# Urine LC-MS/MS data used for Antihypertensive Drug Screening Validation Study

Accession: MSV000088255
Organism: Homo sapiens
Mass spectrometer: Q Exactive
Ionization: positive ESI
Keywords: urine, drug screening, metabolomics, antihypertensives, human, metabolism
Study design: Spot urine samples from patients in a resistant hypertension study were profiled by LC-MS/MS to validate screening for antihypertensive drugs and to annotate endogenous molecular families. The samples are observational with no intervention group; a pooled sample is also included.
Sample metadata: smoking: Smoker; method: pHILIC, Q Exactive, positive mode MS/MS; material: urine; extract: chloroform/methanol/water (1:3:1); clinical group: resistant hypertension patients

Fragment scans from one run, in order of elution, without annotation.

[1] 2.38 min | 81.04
> 30 %: m/z 53.9977 54.0342

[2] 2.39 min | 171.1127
> 30 %: m/z 125.1077 171.1133
5–30 %: m/z 55.0542 57.0573 72.0446 83.0850 84.0809 89.0708 108.0804
≤ 5 %: m/z 154.0866

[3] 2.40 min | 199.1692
> 30 %: m/z 69.0699 111.1173
5–30 %: m/z 55.0547 158.1548
≤ 5 %: m/z 53.0026 74.0964

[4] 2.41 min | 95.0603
> 30 %: m/z 53.9977 54.0343 95.0600
5–30 %: m/z 68.0496

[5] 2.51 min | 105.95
> 30 %: m/z 58.0655 98.9848 103.9554

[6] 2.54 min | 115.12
> 30 %: m/z 55.0548 72.0810
5–30 %: m/z 74.0964 115.1233
≤ 5 %: m/z 82.0469

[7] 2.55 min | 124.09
> 30 %: m/z 124.0866
5–30 %: m/z 80.0490 83.0599
≤ 5 %: m/z 68.0097 96.0442

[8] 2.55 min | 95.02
> 30 %: m/z 53.9977 54.0342
5–30 %: m/z 68.0496

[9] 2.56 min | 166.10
> 30 %: m/z 124.0865
5–30 %: m/z 83.0599 166.0973
≤ 5 %: m/z 59.0493 73.0649 81.9694 119.8993 137.0760

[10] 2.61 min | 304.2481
> 30 %: m/z 69.0700 111.1164
5–30 %: m/z 55.0544 199.1682
≤ 5 %: m/z 53.0024 91.0544

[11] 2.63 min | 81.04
> 30 %: m/z 53.9978 54.0343

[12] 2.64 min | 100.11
> 30 %: m/z 55.0544 83.0852
5–30 %: m/z 58.0290 83.0492 100.1115

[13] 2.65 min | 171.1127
> 30 %: m/z 125.1077 171.1134
5–30 %: m/z 55.0543 57.0573 72.0446 83.0851 84.0802 89.0706 108.0804
≤ 5 %: m/z 154.0867

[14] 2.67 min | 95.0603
> 30 %: m/z 53.9978 54.0343 95.0601
5–30 %: m/z 68.0496

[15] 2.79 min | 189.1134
> 30 %: m/z 66.0342 107.0603 148.0865 189.1129
5–30 %: m/z 62.9819 64.9274
≤ 5 %: m/z 86.0021 90.1051 100.0992 121.8672 143.1300

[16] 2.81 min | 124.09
> 30 %: m/z 124.0865
5–30 %: m/z 83.0600 96.0443
≤ 5 %: m/z 72.1066

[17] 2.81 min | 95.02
> 30 %: m/z 53.9978 54.0344

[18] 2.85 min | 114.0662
> 30 %: m/z 114.0657
5–30 %: m/z 86.0596 86.0710
≤ 5 %: m/z 69.0335 104.0822

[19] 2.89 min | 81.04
> 30 %: m/z 53.9978 54.0343

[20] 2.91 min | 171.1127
> 30 %: m/z 125.1077 171.1134
5–30 %: m/z 55.0543 57.0573 72.0446 84.0802 89.0709 108.0804
≤ 5 %: m/z 126.0903

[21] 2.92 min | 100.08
> 30 %: m/z 55.0547 83.0851
5–30 %: m/z 58.0290 79.0325

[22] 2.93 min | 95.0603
> 30 %: m/z 53.9978 54.0343 95.0602
≤ 5 %: m/z 68.0496

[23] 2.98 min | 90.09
> 30 %: m/z 72.0810 90.0911
5–30 %: m/z 70.0649

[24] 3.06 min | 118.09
> 30 %: m/z 58.0655 59.0730
5–30 %: m/z 111.9476

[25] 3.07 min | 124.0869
> 30 %: m/z 124.0868
5–30 %: m/z 83.0607
≤ 5 %: m/z 119.8969

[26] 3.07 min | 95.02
> 30 %: m/z 53.9978 54.0343
≤ 5 %: m/z 68.0496

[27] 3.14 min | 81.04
> 30 %: m/z 53.9977 54.0343

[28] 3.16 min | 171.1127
> 30 %: m/z 125.1077 171.1134
5–30 %: m/z 55.0547 57.0574 72.0446 84.0802 89.0709 108.0804
≤ 5 %: m/z 83.0858

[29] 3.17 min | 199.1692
> 30 %: m/z 69.0700 111.1164
5–30 %: m/z 53.0023 55.0547 158.1529

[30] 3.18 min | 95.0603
> 30 %: m/z 53.9977 54.0343 95.0600
≤ 5 %: m/z 68.0496

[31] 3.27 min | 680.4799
> 30 %: m/z 515.4122 516.4127 532.4373 533.4410 560.4738
5–30 %: m/z 327.0761 495.2684 517.4161 534.4470 537.4005 551.3260 561.4698 562.4674 647.4614 648.4618
≤ 5 %: m/z 57.0702 538.3933 607.3892 663.4521

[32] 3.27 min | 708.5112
> 30 %: m/z 57.0700 327.0757 495.2727 551.3247 607.3882
5–30 %: m/z 91.0535 126.0795 152.0623 251.0485 383.1422 419.0756 663.4546
≤ 5 %: m/z 53.0389

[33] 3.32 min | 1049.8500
> 30 %: m/z 89.0054 143.0163 145.0110
5–30 %: m/z 91.0017 105.0008 115.0216 144.0193 161.0269 329.2127 330.2186 331.2168
≤ 5 %: m/z 73.0283 90.0094 117.0174

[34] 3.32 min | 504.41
> 30 %: m/z 55.0183 89.0054 143.0163
5–30 %: m/z 115.0215
≤ 5 %: m/z 71.0856 161.0269 169.0623 187.8782 429.8154 502.0175

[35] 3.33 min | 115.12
> 30 %: m/z 55.0547 72.0810
5–30 %: m/z 74.0964 115.1233
≤ 5 %: m/z 98.0970

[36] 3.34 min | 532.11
> 30 %: m/z 55.0183 89.0054 143.0164
5–30 %: m/z 115.0215 161.0271
≤ 5 %: m/z 57.0700 73.0283 105.0007 329.2157

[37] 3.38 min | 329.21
> 30 %: m/z 55.0183 89.0053 98.9839
5–30 %: m/z 115.0215 143.0160
≤ 5 %: m/z 55.0764 73.0283 134.0684 214.1171 217.7800

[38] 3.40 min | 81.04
> 30 %: m/z 53.9977 54.0342

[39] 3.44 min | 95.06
> 30 %: m/z 53.9977 54.0342
5–30 %: m/z 95.0599

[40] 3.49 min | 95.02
> 30 %: m/z 53.9977 54.0343
≤ 5 %: m/z 68.0496
